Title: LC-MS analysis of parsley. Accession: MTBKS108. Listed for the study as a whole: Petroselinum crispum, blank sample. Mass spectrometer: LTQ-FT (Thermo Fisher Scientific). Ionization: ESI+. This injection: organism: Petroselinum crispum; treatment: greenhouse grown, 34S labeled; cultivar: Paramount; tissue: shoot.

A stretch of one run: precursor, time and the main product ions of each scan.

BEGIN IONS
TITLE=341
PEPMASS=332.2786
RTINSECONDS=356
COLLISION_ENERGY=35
198.1119 4
233.0565 4
252.9275 5
255.1948 11
256.0347 4
269.0697 23
289.9650 32
290.8576 22
296.1539 5
304.0043 8
313.3055 17
314.1192 100
315.0551 26
323.3197 5
END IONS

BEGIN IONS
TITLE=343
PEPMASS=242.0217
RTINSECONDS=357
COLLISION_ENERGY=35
81.0596 5
122.9377 4
126.9832 6
130.1301 5
153.9354 5
177.9067 5
180.9571 9
181.9780 30
195.1823 6
196.1335 19
198.8897 5
200.2033 34
200.9928 100
205.0322 7
206.0358 12
214.0673 7
223.1032 17
224.0987 60
225.1182 11
END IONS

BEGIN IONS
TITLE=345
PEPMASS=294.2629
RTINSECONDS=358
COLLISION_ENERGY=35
249.1600 100
252.8145 6
276.1156 5
END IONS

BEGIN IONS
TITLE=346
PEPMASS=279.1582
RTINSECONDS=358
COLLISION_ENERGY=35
109.1085 6
123.0425 9
133.0595 5
137.1135 5
145.1318 4
149.0610 37
153.0456 6
161.1053 6
166.9727 19
187.0954 4
201.0819 8
204.8474 100
207.0651 7
221.1547 13
223.2157 11
233.0341 13
234.9871 5
237.2845 10
238.0634 13
243.1221 9
251.1449 5
261.1066 58
END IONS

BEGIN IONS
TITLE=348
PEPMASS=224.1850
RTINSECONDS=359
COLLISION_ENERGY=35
177.9501 5
182.9084 100
200.8253 6
205.9811 13
207.0439 60
208.0732 10
END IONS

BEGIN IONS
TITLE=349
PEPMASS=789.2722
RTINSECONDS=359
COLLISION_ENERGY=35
675.8818 100
752.8140 76
END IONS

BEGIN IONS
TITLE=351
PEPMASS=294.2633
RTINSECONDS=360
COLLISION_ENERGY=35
248.9766 100
252.9392 6
END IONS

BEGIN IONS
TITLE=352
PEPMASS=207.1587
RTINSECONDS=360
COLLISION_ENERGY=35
68.9521 6
88.9323 24
110.9321 5
129.0333 17
133.0480 51
145.0097 35
146.9441 21
149.0412 4
150.9842 100
160.9846 7
165.0040 5
176.0805 5
179.0064 5
188.9789 87
END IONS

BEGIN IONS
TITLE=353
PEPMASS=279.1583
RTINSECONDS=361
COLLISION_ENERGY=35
109.0215 7
123.0634 8
133.1414 5
136.9395 7
149.0002 34
151.1213 10
167.0766 15
201.1249 9
204.7780 100
219.2294 7
221.1616 5
233.1336 8
237.8864 11
243.1498 12
251.1880 5
261.1581 49
END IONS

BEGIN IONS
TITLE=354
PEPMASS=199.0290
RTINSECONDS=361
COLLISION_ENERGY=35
66.9245 19
68.9646 54
71.1046 12
72.0689 17
74.0211 6
78.9787 21
80.9680 48
81.9622 7
82.9883 93
83.9587 6
84.9758 9
85.9180 15
92.9652 35
95.0356 50
97.0197 100
98.0501 12
107.0689 56
109.0547 14
110.9250 59
113.9480 36
115.0986 6
121.0077 60
123.9282 9
124.9599 27
128.0410 27
134.9779 12
139.0537 8
142.0021 9
155.0659 7
156.1459 12
158.0456 46
163.1665 20
171.0827 8
178.0622 9
180.0795 14
181.0647 56
END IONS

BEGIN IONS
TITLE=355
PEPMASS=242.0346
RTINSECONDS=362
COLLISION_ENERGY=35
122.0923 6
125.9277 5
146.1555 10
148.9281 10
154.1470 8
163.9779 5
171.1277 5
182.0651 81
183.0188 15
184.2181 11
185.9328 8
196.2023 29
196.9578 20
197.9779 7
201.0042 100
205.1876 8
214.0617 28
223.1629 32
223.9938 91
224.7894 18
233.0390 8
END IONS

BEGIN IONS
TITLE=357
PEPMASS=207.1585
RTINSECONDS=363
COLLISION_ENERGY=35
68.9767 4
88.9753 21
111.0861 5
128.9029 18
132.9347 50
145.0953 34
146.8253 17
151.0222 100
161.0153 6
176.0770 5
179.0318 5
188.9672 81
END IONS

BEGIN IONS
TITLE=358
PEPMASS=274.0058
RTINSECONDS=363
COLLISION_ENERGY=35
104.9281 12
126.0557 5
136.8964 6
148.1538 10
152.0833 5
163.0586 17
168.8140 10
175.8495 6
193.9589 8
200.1966 11
224.0078 5
227.9848 21
229.1664 9
230.0611 18
232.0560 8
232.9760 83
243.0002 6
245.3018 15
246.1536 34
251.0952 5
252.2383 13
252.8732 6
254.9743 24
256.0272 100
256.8799 31
END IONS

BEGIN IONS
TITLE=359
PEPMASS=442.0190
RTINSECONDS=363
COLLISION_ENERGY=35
175.1531 16
249.0525 23
315.2772 25
344.2600 100
367.9349 56
368.8716 19
395.7578 28
397.9923 50
400.4644 73
410.1121 42
419.2910 23
424.9448 34
427.1315 62
END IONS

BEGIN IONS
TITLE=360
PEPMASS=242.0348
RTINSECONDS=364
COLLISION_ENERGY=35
85.0248 4
120.0648 6
120.9647 6
122.0253 4
164.0695 7
179.1953 5
182.0308 34
183.0154 9
196.1748 29
197.0246 5
200.1809 29
200.9961 100
214.0954 27
219.0928 5
223.2060 16
223.9683 45
END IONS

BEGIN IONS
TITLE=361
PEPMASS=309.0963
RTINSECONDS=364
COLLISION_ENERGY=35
96.9674 10
98.9686 10
109.0832 7
116.9829 8
126.9380 100
145.0293 9
147.0873 27
165.0979 39
169.1144 8
170.9766 6
175.0685 13
176.8262 4
184.8628 9
193.1108 6
197.0843 10
199.0246 8
202.9992 9
209.2541 11
217.1838 8
219.1585 4
227.0389 6
230.9077 23
242.9492 16
245.1583 13
250.8337 11
255.2870 13
263.0642 28
265.1739 5
265.9866 5
267.8453 32
273.1096 11
280.9542 10
291.1262 72
292.1527 5
293.9284 5
END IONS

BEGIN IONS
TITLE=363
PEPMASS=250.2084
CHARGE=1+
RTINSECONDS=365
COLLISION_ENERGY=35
100.9477 9
115.0295 12
115.9892 9
135.9828 4
173.8475 100
175.8831 15
180.1380 17
187.1036 4
204.1366 20
207.1750 4
208.9499 78
221.9213 9
226.9887 8
232.0185 47
232.9504 15
END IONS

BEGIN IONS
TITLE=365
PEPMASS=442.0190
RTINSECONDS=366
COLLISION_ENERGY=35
197.2295 52
267.8569 13
325.2045 60
367.9870 14
383.2411 13
395.8525 17
399.2523 21
401.1747 80
401.8182 15
405.9566 17
419.4055 19
421.2531 37
423.9383 100
424.8992 42
END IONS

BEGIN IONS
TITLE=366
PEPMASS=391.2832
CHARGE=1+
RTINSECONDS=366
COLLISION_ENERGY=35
125.0667 6
133.0754 9
150.0200 94
151.0678 56
168.0751 100
229.1696 9
247.0256 11
262.0746 19
279.0022 15
280.0779 52
281.3348 10
302.9318 31
308.0404 8
311.1304 6
312.8635 13
323.0543 8
333.2461 21
334.0815 40
339.9385 10
346.7130 27
347.3918 9
349.3195 16
351.8800 82
362.1803 10
373.9336 7
375.1214 35
375.7504 12
END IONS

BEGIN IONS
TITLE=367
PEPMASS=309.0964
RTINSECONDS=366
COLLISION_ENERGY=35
115.0706 5
116.9025 7
126.9712 100
129.0667 5
144.8793 7
147.0147 24
156.9745 4
164.9056 40
169.0268 6
170.9974 5
175.1172 11
195.0788 5
197.0670 7
198.9702 5
202.9281 10
211.2554 5
215.2094 4
217.0234 7
229.0546 4
231.0309 12
233.0839 7
243.0881 22
244.9285 18
249.2347 5
251.0516 7
255.1609 8
257.0997 4
262.9994 21
267.9588 21
273.1742 16
290.9974 45
END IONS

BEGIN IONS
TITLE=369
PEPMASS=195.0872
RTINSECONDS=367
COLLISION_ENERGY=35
88.9968 8
133.0379 11
137.9534 100
150.9534 6
177.0785 19
END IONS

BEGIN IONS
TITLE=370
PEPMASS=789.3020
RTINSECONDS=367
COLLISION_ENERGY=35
507.0416 100
560.5887 74
END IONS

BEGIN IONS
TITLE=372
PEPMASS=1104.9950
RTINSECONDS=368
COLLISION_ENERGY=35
1048.3698 41
1096.4342 100
END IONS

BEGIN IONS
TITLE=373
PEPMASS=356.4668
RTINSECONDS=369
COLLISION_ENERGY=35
276.0780 5
311.0622 12
311.7976 7
314.8669 34
338.3712 100
339.3280 12
END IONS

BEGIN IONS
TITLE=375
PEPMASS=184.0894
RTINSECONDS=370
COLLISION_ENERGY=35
129.9381 4
141.8683 36
142.8684 100
148.0043 14
156.0535 6
166.1570 34
END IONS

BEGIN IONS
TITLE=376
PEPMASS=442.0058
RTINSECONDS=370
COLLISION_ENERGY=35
161.2080 25
217.0318 44
270.9795 28
289.8926 33
291.0897 22
295.2486 25
367.8442 100
368.8427 46
383.1170 75
385.7829 18
396.2082 81
400.9177 82
414.4518 81
421.2022 27
424.1286 30
END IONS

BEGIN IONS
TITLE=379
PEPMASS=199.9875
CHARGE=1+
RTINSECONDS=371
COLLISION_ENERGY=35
129.0074 5
154.9976 11
159.0623 9
159.9746 100
182.9105 19
END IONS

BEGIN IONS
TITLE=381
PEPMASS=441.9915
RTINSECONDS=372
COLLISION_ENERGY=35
178.9849 20
208.7778 30
326.9059 38
340.3479 28
366.1046 53
368.7641 26
382.2628 82
383.0367 100
383.6750 23
392.9999 37
395.9563 45
397.3144 49
406.4960 34
419.1042 26
423.2047 28
423.9559 98
425.3564 25
END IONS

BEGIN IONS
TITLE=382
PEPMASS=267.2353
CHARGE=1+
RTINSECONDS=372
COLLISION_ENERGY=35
94.9447 4
123.0472 5
137.0369 4
151.0506 8
167.9669 4
168.8809 15
206.9782 8
210.8695 8
221.0389 16
223.1514 7
224.9930 10
225.9630 49
231.1424 16
239.2457 8
240.1257 6
249.0534 100
250.0310 27
250.9979 28
252.2090 6
253.0231 4
END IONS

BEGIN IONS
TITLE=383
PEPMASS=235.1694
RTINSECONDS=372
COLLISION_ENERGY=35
122.9324 16
154.9412 4
175.0349 4
179.0454 100
188.9482 19
190.9579 5
193.8443 92
207.0506 8
211.7530 5
217.0982 26
END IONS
